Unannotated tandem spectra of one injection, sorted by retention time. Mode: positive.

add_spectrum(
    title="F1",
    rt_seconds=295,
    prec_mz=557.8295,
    ions={
    110.0703: 100,
    124.0806: 55,
    129.1042: 57,
    133.0865: 75,
    155.0994: 44,
    159.0892: 39,
    177.1133: 85,
    221.1285: 46,
    227.1744: 49,
    353.6703: 68
}
)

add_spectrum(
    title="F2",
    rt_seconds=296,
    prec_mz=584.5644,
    ions={
    110.0709: 8,
    120.0800: 9,
    169.0968: 4,
    201.1240: 5,
    251.1438: 4,
    280.1382: 5,
    299.1350: 5,
    582.2396: 5,
    582.3207: 100,
    582.8221: 83
}
)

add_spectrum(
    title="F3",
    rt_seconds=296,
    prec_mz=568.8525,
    ions={
    102.0684: 18,
    124.0808: 14,
    131.0707: 9,
    133.0857: 100,
    144.0767: 12,
    146.0922: 9,
    155.0990: 19,
    177.1118: 44,
    199.1223: 13,
    221.1393: 12
}
)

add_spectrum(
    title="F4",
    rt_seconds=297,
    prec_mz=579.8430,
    ions={
    102.0669: 12,
    124.0793: 13,
    133.0857: 100,
    144.0765: 53,
    155.0979: 23,
    166.0896: 32,
    175.0951: 11,
    177.1117: 66,
    188.1033: 24,
    221.1385: 28
}
)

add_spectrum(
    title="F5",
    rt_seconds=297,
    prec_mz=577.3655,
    ions={
    102.0679: 18,
    110.0694: 14,
    133.0861: 100,
    134.0914: 14,
    144.0760: 37,
    155.0996: 17,
    166.0896: 38,
    177.1120: 80,
    188.1028: 17,
    221.1384: 21
}
)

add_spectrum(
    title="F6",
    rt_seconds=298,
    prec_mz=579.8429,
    ions={
    131.0727: 31,
    133.0865: 100,
    136.0757: 22,
    144.0760: 28,
    155.0990: 25,
    166.0874: 28,
    177.1121: 66,
    178.1149: 20,
    199.1281: 25,
    221.1398: 22
}
)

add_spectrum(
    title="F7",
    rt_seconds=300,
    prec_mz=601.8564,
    ions={
    102.0669: 12,
    124.0810: 11,
    133.0858: 100,
    144.0760: 52,
    155.0981: 13,
    166.0892: 34,
    177.1118: 71,
    188.1029: 18,
    210.1166: 13,
    221.1383: 24
}
)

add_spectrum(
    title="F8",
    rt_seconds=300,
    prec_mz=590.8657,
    ions={
    102.0672: 28,
    124.0803: 20,
    131.0692: 12,
    133.0862: 100,
    134.0883: 12,
    144.0765: 30,
    146.0927: 13,
    155.0983: 16,
    166.0894: 12,
    177.1118: 62
}
)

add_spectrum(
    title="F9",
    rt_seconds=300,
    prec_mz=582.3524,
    ions={
    102.0675: 41,
    111.0709: 8,
    117.0912: 9,
    124.0812: 18,
    129.1013: 10,
    133.0862: 100,
    134.0854: 9,
    146.0936: 20,
    155.0995: 13,
    177.1118: 47
}
)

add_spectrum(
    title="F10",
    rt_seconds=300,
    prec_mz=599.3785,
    ions={
    102.0674: 18,
    124.0805: 12,
    133.0860: 100,
    134.0885: 13,
    144.0768: 32,
    155.0993: 22,
    166.0894: 28,
    177.1116: 69,
    188.1021: 17,
    221.1390: 26
}
)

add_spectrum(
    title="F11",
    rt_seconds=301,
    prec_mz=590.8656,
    ions={
    102.0684: 25,
    124.0790: 21,
    129.1031: 12,
    133.0858: 100,
    144.0774: 13,
    146.0949: 18,
    155.0980: 36,
    166.0889: 16,
    177.1125: 59,
    221.1355: 25
}
)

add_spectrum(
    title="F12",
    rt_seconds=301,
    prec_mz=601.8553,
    ions={
    120.0795: 18,
    124.0801: 17,
    133.0851: 100,
    144.0756: 22,
    166.0894: 26,
    175.0983: 14,
    177.1122: 58,
    188.1019: 18,
    210.1180: 13,
    221.1405: 26
}
)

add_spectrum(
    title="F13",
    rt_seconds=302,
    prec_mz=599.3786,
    ions={
    102.0697: 47,
    129.0969: 26,
    133.0872: 100,
    144.0770: 47,
    166.0897: 52,
    175.0955: 34,
    177.1123: 36,
    188.1160: 25,
    221.1385: 55,
    265.1616: 27
}
)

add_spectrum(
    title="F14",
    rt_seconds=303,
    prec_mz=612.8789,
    ions={
    102.0675: 14,
    124.0793: 17,
    133.0861: 100,
    134.0901: 16,
    144.0776: 9,
    146.0930: 16,
    155.0971: 21,
    166.0894: 14,
    177.1116: 69,
    221.1376: 20
}
)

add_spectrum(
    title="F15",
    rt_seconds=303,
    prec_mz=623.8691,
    ions={
    133.0858: 6,
    477.9885: 5,
    540.0046: 11,
    622.0286: 100
}
)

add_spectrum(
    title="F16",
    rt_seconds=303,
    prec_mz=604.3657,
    ions={
    102.0676: 51,
    117.0898: 7,
    124.0804: 41,
    131.0705: 9,
    133.0861: 100,
    146.0935: 16,
    155.0980: 32,
    175.0961: 7,
    177.1122: 52,
    221.1365: 8
}
)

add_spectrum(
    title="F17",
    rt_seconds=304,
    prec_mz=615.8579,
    ions={
    102.0668: 16,
    124.0796: 14,
    133.0856: 100,
    144.0761: 34,
    146.0935: 9,
    155.0991: 11,
    166.0885: 20,
    177.1118: 61,
    188.1037: 10,
    221.1386: 18
}
)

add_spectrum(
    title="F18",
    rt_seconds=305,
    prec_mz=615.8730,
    ions={
    124.0830: 38,
    129.1066: 24,
    133.0889: 100,
    144.0818: 53,
    166.0929: 33,
    175.1000: 28,
    177.1161: 54,
    183.1498: 27,
    188.1084: 32,
    613.3550: 25
}
)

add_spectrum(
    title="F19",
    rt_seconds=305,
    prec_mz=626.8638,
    ions={
    102.0713: 32,
    124.0832: 23,
    133.0892: 100,
    146.0972: 24,
    155.1029: 20,
    177.1168: 69,
    623.0486: 21,
    624.0465: 72,
    625.0483: 16,
    626.8662: 35
}
)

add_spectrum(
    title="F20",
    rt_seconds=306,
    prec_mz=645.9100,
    ions={
    102.0719: 14,
    124.0855: 20,
    133.0915: 100,
    144.0827: 49,
    155.1054: 12,
    166.0958: 33,
    177.1195: 71,
    188.1089: 24,
    221.1470: 31,
    265.1735: 11
}
)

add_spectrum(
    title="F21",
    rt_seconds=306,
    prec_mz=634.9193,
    ions={
    102.0726: 25,
    124.0855: 20,
    131.0760: 10,
    133.0913: 100,
    144.0818: 25,
    155.1059: 23,
    166.0963: 12,
    177.1189: 75,
    199.1326: 12,
    221.1478: 15
}
)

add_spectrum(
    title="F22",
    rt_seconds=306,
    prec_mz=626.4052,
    ions={
    102.0713: 33,
    124.0858: 30,
    133.0915: 97,
    146.1000: 20,
    155.1054: 24,
    177.1192: 42,
    541.0290: 17,
    622.0539: 9,
    623.0569: 100,
    624.0582: 34
}
)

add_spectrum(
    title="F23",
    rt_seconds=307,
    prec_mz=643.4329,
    ions={
    102.0712: 19,
    124.0852: 12,
    133.0919: 100,
    144.0823: 42,
    155.1060: 15,
    166.0973: 20,
    177.1190: 94,
    188.1109: 19,
    199.1327: 13,
    221.1462: 21
}
)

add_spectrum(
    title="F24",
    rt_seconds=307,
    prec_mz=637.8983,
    ions={
    102.0720: 16,
    124.0851: 14,
    133.0914: 100,
    134.0950: 10,
    144.0817: 32,
    146.1013: 10,
    155.1040: 16,
    166.0971: 24,
    177.1198: 71,
    221.1478: 25
}
)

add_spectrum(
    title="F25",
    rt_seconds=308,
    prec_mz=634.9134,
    ions={
    102.0707: 31,
    110.0741: 12,
    124.0847: 18,
    133.0904: 100,
    144.0823: 17,
    155.1026: 21,
    166.0954: 16,
    177.1174: 79,
    178.1209: 10,
    221.1452: 17
}
)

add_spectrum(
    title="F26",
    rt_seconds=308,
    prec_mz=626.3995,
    ions={
    102.0710: 9,
    124.0844: 9,
    133.0904: 34,
    177.1169: 12,
    479.0057: 8,
    541.0294: 14,
    559.0352: 8,
    622.0501: 7,
    623.0518: 100,
    624.0541: 39
}
)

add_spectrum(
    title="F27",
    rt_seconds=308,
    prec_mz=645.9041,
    ions={
    124.0854: 20,
    131.0750: 22,
    133.0907: 100,
    144.0811: 66,
    155.1041: 43,
    166.0947: 32,
    177.1187: 73,
    188.1095: 26,
    221.1448: 24,
    644.0303: 32
}
)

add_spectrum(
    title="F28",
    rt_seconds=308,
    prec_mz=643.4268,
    ions={
    124.0842: 17,
    129.1055: 23,
    131.0730: 15,
    133.0910: 100,
    144.0807: 20,
    166.0964: 26,
    177.1183: 50,
    210.1252: 14,
    221.1435: 25,
    602.0380: 20
}
)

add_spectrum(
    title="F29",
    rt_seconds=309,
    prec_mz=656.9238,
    ions={
    102.0700: 11,
    124.0845: 13,
    133.0895: 100,
    144.0813: 17,
    146.0973: 9,
    155.1027: 12,
    166.0933: 11,
    175.1007: 9,
    177.1165: 75,
    221.1439: 15
}
)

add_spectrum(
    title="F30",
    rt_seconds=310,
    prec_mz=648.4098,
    ions={
    102.0708: 37,
    124.0850: 20,
    131.0756: 6,
    133.0894: 100,
    134.0946: 8,
    146.0984: 17,
    155.1034: 21,
    177.1162: 46,
    199.1307: 8,
    221.1426: 11
}
)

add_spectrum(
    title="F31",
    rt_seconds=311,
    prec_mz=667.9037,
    ions={
    102.0683: 35,
    124.0822: 23,
    133.0871: 99,
    144.0777: 50,
    146.0969: 21,
    166.0905: 35,
    177.1129: 92,
    188.1048: 21,
    221.1403: 33,
    622.0364: 100
}
)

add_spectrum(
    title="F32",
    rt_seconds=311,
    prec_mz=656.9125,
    ions={
    102.0684: 19,
    115.0757: 16,
    124.0816: 29,
    133.0872: 100,
    136.0771: 18,
    144.0788: 34,
    177.1144: 79,
    188.1055: 16,
    221.1383: 27,
    353.2301: 17
}
)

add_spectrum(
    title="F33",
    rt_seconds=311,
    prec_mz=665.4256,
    ions={
    102.0685: 11,
    124.0797: 10,
    133.0864: 37,
    144.0765: 12,
    166.0913: 13,
    177.1148: 20,
    200.1068: 11,
    419.2263: 10,
    622.0360: 100,
    645.3723: 10
}
)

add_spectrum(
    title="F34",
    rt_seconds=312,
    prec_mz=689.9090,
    ions={
    102.0683: 15,
    124.0792: 12,
    133.0863: 100,
    144.0764: 40,
    155.0984: 13,
    166.0892: 23,
    177.1119: 80,
    188.1022: 18,
    210.1145: 12,
    221.1373: 32
}
)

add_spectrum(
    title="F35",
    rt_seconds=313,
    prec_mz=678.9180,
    ions={
    102.0673: 22,
    124.0799: 15,
    133.0860: 100,
    144.0772: 17,
    146.0930: 11,
    155.0975: 19,
    166.0901: 16,
    177.1118: 60,
    199.1250: 8,
    221.1374: 19
}
)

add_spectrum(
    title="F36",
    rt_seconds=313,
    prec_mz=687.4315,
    ions={
    102.0672: 15,
    124.0807: 18,
    133.0859: 100,
    144.0767: 39,
    155.0991: 13,
    166.0904: 23,
    177.1119: 69,
    188.1024: 19,
    221.1380: 22,
    265.1635: 10
}
)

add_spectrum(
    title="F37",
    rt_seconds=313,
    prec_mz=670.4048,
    ions={
    102.0666: 55,
    111.0720: 13,
    124.0818: 33,
    133.0857: 100,
    146.0933: 33,
    155.0990: 23,
    175.0977: 14,
    177.1113: 54,
    221.1389: 15,
    622.0293: 25
}
)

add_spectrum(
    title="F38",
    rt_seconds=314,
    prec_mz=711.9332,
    ions={
    131.0730: 13,
    133.0884: 100,
    144.0788: 71,
    155.1018: 14,
    166.0920: 45,
    177.1147: 92,
    188.1062: 39,
    221.1418: 31,
    232.1321: 14,
    265.1681: 13
}
)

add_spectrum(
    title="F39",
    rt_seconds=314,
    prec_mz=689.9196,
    ions={
    102.0694: 28,
    124.0821: 38,
    133.0886: 100,
    136.0773: 13,
    144.0780: 18,
    146.0950: 22,
    155.1025: 27,
    166.0922: 15,
    177.1152: 75,
    221.1403: 21
}
)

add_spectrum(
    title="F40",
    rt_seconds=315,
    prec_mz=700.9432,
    ions={
    102.0689: 11,
    124.0823: 16,
    131.0719: 9,
    133.0887: 100,
    144.0789: 13,
    146.0959: 12,
    155.1015: 19,
    177.1147: 59,
    199.1283: 8,
    221.1414: 20
}
)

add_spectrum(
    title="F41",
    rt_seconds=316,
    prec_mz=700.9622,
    ions={
    102.0714: 20,
    124.0857: 16,
    133.0917: 100,
    134.0951: 12,
    144.0835: 18,
    146.1005: 15,
    155.1040: 26,
    166.0966: 16,
    177.1188: 65,
    221.1478: 23
}
)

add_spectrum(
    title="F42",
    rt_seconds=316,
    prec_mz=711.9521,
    ions={
    120.0872: 36,
    129.1078: 95,
    133.0922: 100,
    136.0818: 57,
    144.0834: 46,
    177.1204: 58,
    186.1315: 49,
    187.1525: 58,
    221.1470: 43,
    260.1166: 60
}
)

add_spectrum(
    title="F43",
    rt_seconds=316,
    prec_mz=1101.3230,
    ions={
    129.1080: 28,
    136.0815: 13,
    172.1228: 25,
    212.1120: 11,
    217.1463: 100,
    218.1490: 11,
    227.1116: 8,
    245.1424: 24,
    297.2049: 10,
    740.4246: 12
}
)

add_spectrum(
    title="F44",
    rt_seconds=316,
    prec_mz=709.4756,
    ions={
    102.0721: 38,
    131.0776: 16,
    133.0919: 84,
    144.0829: 35,
    146.1002: 21,
    166.0948: 46,
    177.1186: 100,
    188.1119: 19,
    221.1463: 46,
    309.2026: 16
}
)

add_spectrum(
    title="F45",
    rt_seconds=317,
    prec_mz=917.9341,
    ions={
    129.1081: 49,
    136.0815: 23,
    166.0930: 11,
    172.1223: 32,
    212.1115: 14,
    217.1461: 100,
    218.1485: 11,
    230.1235: 10,
    245.1418: 17,
    297.2040: 9
}
)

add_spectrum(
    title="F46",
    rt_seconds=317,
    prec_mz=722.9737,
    ions={
    102.0719: 21,
    124.0858: 16,
    133.0914: 100,
    144.0829: 22,
    146.0991: 10,
    155.1052: 32,
    166.0965: 18,
    175.1026: 12,
    177.1191: 71,
    221.1467: 26
}
)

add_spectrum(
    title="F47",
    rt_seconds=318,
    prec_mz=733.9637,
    ions={
    120.0860: 58,
    129.1075: 80,
    133.0910: 73,
    136.0813: 88,
    144.0829: 26,
    166.0939: 56,
    172.1216: 51,
    177.1186: 47,
    212.1113: 30,
    217.1453: 100
}
)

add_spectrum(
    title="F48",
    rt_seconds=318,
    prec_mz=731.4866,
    ions={
    120.0854: 51,
    129.1077: 88,
    133.0910: 100,
    136.0814: 96,
    144.0820: 53,
    166.0942: 49,
    172.1208: 49,
    177.1185: 81,
    217.1455: 86,
    226.1288: 36
}
)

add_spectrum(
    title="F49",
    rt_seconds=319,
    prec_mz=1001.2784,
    ions={
    129.1061: 43,
    136.0799: 16,
    172.1203: 30,
    212.1085: 15,
    217.1432: 100,
    218.1457: 12,
    223.1146: 9,
    245.1387: 23,
    297.2005: 10,
    740.4130: 11
}
)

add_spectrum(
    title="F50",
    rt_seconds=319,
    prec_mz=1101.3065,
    ions={
    129.1060: 29,
    136.0800: 8,
    172.1196: 21,
    212.1101: 13,
    217.1429: 100,
    223.1147: 8,
    230.1199: 8,
    245.1395: 22,
    297.2002: 10,
    325.1959: 10
}
)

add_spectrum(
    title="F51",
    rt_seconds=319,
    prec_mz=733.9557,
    ions={
    120.0839: 74,
    129.1055: 100,
    133.0899: 78,
    136.0800: 76,
    166.0917: 55,
    172.1191: 55,
    177.1168: 40,
    212.1085: 44,
    217.1427: 97,
    226.1247: 28
}
)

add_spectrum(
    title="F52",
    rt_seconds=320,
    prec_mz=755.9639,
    ions={
    133.0891: 100,
    134.0931: 11,
    144.0804: 45,
    155.1028: 13,
    166.0934: 52,
    177.1158: 75,
    178.1197: 14,
    188.1060: 22,
    210.1196: 24,
    221.1415: 27
}
)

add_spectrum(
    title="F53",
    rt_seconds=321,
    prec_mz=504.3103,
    ions={
    102.0686: 15,
    124.0842: 16,
    133.0888: 100,
    134.0931: 10,
    144.0797: 28,
    166.0937: 15,
    174.0757: 19,
    177.1150: 48,
    196.0907: 9,
    221.1426: 12
}
)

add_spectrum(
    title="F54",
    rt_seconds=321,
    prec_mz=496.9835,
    ions={
    102.0705: 63,
    124.0840: 37,
    133.0889: 100,
    144.0818: 12,
    146.0960: 25,
    155.1017: 20,
    168.1100: 12,
    177.1155: 87,
    221.1434: 19,
    437.2473: 12
}
)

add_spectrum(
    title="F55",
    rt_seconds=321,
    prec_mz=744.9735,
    ions={
    104.0542: 17,
    110.0736: 25,
    120.0832: 69,
    129.1044: 49,
    133.0888: 23,
    136.0786: 100,
    166.0895: 43,
    226.1227: 18,
    230.1169: 20,
    292.0846: 16
}
)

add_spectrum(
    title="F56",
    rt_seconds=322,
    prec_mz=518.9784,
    ions={
    102.0686: 21,
    124.0815: 17,
    133.0873: 100,
    144.0770: 36,
    146.0944: 11,
    155.0992: 10,
    166.0898: 14,
    177.1131: 53,
    196.0858: 14,
    221.1396: 16
}
)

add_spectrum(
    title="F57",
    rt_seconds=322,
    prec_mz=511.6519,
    ions={
    102.0685: 45,
    124.0814: 36,
    133.0869: 100,
    144.0781: 21,
    146.0948: 21,
    155.0993: 12,
    166.0901: 12,
    177.1129: 71,
    221.1393: 12,
    481.2621: 14
}
)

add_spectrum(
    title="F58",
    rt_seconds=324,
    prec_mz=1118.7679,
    ions={
    104.0527: 32,
    129.1023: 29,
    292.0777: 37,
    305.0981: 39,
    408.1059: 35,
    431.1407: 35,
    465.1290: 100,
    466.1308: 23,
    485.2346: 25,
    536.1650: 36
}
)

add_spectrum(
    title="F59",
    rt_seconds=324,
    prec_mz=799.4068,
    ions={
    104.0533: 19,
    110.0710: 28,
    120.0811: 73,
    129.1023: 44,
    133.0860: 17,
    136.0756: 100,
    166.0866: 60,
    177.1118: 19,
    292.0779: 19,
    305.0981: 22
}
)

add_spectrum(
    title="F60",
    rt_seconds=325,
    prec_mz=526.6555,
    ions={
    102.0677: 48,
    124.0801: 39,
    133.0860: 100,
    134.0882: 8,
    144.0771: 18,
    146.0936: 23,
    155.0984: 13,
    166.0886: 9,
    177.1120: 52,
    221.1379: 11
}
)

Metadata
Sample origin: Homo sapiens
Acquired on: maXis
Material: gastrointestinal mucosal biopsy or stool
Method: aqueous extract, maXis
Project: Human dataset
